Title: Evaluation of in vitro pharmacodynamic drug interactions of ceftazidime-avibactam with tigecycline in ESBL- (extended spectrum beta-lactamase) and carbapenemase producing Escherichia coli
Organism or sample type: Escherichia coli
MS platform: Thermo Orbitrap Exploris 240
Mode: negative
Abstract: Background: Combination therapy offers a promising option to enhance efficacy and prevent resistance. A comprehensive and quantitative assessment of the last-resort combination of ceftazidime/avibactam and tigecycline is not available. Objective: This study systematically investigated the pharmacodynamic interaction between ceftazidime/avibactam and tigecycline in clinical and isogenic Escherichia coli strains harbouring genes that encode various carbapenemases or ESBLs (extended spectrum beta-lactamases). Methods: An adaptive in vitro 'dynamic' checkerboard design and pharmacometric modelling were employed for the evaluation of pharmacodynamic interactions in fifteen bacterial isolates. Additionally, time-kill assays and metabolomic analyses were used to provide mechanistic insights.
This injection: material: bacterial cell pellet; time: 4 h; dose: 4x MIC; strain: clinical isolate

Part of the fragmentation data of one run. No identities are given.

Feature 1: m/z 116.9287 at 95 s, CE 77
strong (>30%): 99.926 116.928
medium (5-30%): 90.010
weak (<5%): 73.030

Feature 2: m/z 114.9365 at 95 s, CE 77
strong (>30%): 114.937
weak (<5%): 73.041 97.931

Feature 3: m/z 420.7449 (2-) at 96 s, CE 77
strong (>30%): 152.996 255.233
medium (5-30%): 140.012 253.218
weak (<5%): 96.970 214.049 254.221 256.237

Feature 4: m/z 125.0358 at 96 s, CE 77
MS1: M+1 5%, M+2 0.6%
strong (>30%): 41.999 125.036

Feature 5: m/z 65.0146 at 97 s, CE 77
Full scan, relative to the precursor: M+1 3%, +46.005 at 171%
strong (>30%): 65.015
weak (<5%): 64.007

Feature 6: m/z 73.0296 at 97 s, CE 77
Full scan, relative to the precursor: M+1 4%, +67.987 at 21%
strong (>30%): 73.030

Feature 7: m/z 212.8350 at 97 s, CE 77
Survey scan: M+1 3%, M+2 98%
strong (>30%): 114.936 123.902
medium (5-30%): 180.905 212.836

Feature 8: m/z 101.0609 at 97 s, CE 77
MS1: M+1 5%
strong (>30%): 101.061
weak (<5%): 73.030

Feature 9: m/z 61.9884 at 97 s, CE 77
strong (>30%): 61.988
medium (5-30%): 45.994

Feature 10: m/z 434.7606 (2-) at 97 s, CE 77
strong (>30%): 152.996 255.233
medium (5-30%): 140.012 255.200 281.249
weak (<5%): 96.970 103.038 110.162 224.187 276.340

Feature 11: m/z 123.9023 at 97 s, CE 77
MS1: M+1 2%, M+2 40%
strong (>30%): 123.902
medium (5-30%): 41.015 82.041
weak (<5%): 82.031

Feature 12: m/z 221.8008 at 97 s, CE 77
strong (>30%): 123.902
medium (5-30%): 103.985 221.801

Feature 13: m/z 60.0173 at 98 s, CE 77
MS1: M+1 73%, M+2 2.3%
strong (>30%): 60.017
weak (<5%): 59.985

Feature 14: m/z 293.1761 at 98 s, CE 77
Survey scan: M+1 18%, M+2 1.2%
strong (>30%): 220.147 221.155 236.106
medium (5-30%): 71.014 96.960 192.117
weak (<5%): 70.015 79.958 193.160 218.097 221.183 274.880

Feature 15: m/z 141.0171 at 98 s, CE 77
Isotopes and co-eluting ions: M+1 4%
strong (>30%): 59.014

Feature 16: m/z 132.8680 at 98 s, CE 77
strong (>30%): 132.868
medium (5-30%): 65.015
weak (<5%): 78.014 106.041

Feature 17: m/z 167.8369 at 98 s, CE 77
strong (>30%): 132.868
medium (5-30%): 107.859 159.045 167.837

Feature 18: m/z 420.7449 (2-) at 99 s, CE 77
strong (>30%): 152.996 255.233
medium (5-30%): 98.745 128.572 140.013 164.941 209.584 253.218 400.615

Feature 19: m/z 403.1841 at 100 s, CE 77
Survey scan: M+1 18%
strong (>30%): 61.988
medium (5-30%): 116.072 162.048 244.894 295.209 298.276 340.191

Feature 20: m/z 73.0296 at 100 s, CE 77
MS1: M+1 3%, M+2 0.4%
strong (>30%): 73.030

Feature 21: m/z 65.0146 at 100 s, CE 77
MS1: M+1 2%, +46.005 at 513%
strong (>30%): 65.015
weak (<5%): 64.007

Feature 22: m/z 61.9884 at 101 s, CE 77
strong (>30%): 61.988
medium (5-30%): 45.994

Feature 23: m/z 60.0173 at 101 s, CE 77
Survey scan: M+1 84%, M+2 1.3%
strong (>30%): 60.017
weak (<5%): 59.014 59.986

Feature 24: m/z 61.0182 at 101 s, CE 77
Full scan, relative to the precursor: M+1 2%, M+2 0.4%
strong (>30%): 61.018

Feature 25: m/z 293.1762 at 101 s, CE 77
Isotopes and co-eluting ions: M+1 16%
strong (>30%): 220.147 221.155 236.106
medium (5-30%): 71.014 96.960 192.116 293.180
weak (<5%): 148.054 148.160 193.160 231.191 274.883

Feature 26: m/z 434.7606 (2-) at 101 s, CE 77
strong (>30%): 152.996 255.233 281.249
medium (5-30%): 124.774 259.189

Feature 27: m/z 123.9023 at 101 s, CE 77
strong (>30%): 123.902
medium (5-30%): 41.015 82.030 82.041

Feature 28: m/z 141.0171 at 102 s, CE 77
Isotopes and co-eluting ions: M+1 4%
strong (>30%): 59.014

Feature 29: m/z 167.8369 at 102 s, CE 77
strong (>30%): 132.868
medium (5-30%): 167.837
weak (<5%): 54.335 56.902 63.719 131.715 132.719

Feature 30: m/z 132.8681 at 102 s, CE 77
strong (>30%): 132.868
medium (5-30%): 65.015
weak (<5%): 41.015 91.030 106.042 124.963

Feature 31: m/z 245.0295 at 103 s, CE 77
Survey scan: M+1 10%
strong (>30%): 111.020
medium (5-30%): 61.488 73.670 85.958 91.711 181.735
weak (<5%): 130.477

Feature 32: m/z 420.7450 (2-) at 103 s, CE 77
strong (>30%): 152.996 255.233
medium (5-30%): 94.376 187.035 523.540 704.364

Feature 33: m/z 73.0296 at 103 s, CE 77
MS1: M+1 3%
strong (>30%): 73.030

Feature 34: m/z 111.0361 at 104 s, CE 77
strong (>30%): 41.999

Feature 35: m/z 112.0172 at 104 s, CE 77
strong (>30%): 41.999 43.002
medium (5-30%): 42.996
weak (<5%): 42.921

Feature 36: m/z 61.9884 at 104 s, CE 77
strong (>30%): 61.989
medium (5-30%): 45.994

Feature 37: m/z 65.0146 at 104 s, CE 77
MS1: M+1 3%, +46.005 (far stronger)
strong (>30%): 65.015
weak (<5%): 64.007

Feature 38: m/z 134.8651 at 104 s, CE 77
strong (>30%): 134.866
weak (<5%): 45.074 62.094 69.957 72.052

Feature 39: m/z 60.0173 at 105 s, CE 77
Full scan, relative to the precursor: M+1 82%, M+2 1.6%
strong (>30%): 60.017
weak (<5%): 59.014 59.986

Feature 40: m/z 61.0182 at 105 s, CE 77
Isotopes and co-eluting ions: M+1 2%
strong (>30%): 61.018

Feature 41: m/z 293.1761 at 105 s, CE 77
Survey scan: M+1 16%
strong (>30%): 220.147 221.155 236.106
medium (5-30%): 71.014 96.960 192.116 274.882
weak (<5%): 220.175 221.182

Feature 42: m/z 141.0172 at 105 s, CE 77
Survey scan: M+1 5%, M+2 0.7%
strong (>30%): 59.014

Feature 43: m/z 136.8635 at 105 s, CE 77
strong (>30%): 136.863
weak (<5%): 58.972 59.014 76.065 94.980

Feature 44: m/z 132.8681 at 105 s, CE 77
strong (>30%): 132.868
weak (<5%): 65.015 106.041 119.065

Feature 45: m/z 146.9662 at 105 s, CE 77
strong (>30%): 61.988
medium (5-30%): 45.994 57.976

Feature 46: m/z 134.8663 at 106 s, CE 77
strong (>30%): 134.866
weak (<5%): 57.827 99.926

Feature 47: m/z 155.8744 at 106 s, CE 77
strong (>30%): 57.976 155.875
weak (<5%): 69.677 85.123 106.202 107.153 131.533

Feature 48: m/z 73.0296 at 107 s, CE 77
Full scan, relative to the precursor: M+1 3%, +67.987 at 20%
strong (>30%): 73.030

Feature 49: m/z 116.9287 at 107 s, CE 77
strong (>30%): 99.926 116.929
weak (<5%): 46.393 47.477 74.739

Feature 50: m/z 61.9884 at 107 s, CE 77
strong (>30%): 61.988
medium (5-30%): 45.994

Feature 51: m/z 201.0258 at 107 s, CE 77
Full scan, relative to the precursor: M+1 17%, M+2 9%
strong (>30%): 59.014
medium (5-30%): 49.237 65.316 68.774 92.456 94.543

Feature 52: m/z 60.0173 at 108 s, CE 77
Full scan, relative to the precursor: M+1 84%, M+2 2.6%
strong (>30%): 60.017

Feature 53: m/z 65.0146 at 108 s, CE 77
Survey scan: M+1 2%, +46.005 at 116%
strong (>30%): 65.015
weak (<5%): 64.007

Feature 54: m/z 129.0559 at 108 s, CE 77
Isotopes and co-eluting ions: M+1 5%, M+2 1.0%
strong (>30%): 129.056
medium (5-30%): 100.884

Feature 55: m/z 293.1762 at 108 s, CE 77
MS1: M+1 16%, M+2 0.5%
strong (>30%): 220.147 221.155 236.106
medium (5-30%): 71.014 274.881 293.180
weak (<5%): 79.957 96.960 138.979 148.055 192.117 193.161 205.125 221.183 236.134

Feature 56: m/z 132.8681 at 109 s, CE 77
strong (>30%): 132.868
weak (<5%): 72.357

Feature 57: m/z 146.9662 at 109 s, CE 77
strong (>30%): 61.988
medium (5-30%): 57.976
weak (<5%): 45.993 61.954

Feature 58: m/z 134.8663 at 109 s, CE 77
strong (>30%): 134.866
weak (<5%): 41.590 42.847 54.169 69.328

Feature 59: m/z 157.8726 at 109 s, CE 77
strong (>30%): 57.976 157.872
medium (5-30%): 100.971 124.128

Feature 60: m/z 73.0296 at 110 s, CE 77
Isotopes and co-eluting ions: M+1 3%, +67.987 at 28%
strong (>30%): 73.030

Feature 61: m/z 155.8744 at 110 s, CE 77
strong (>30%): 57.976 155.875
medium (5-30%): 128.129

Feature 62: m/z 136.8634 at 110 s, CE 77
strong (>30%): 136.863
weak (<5%): 73.051 73.056 77.012 107.955

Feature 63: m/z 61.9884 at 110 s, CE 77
strong (>30%): 61.988
medium (5-30%): 45.994
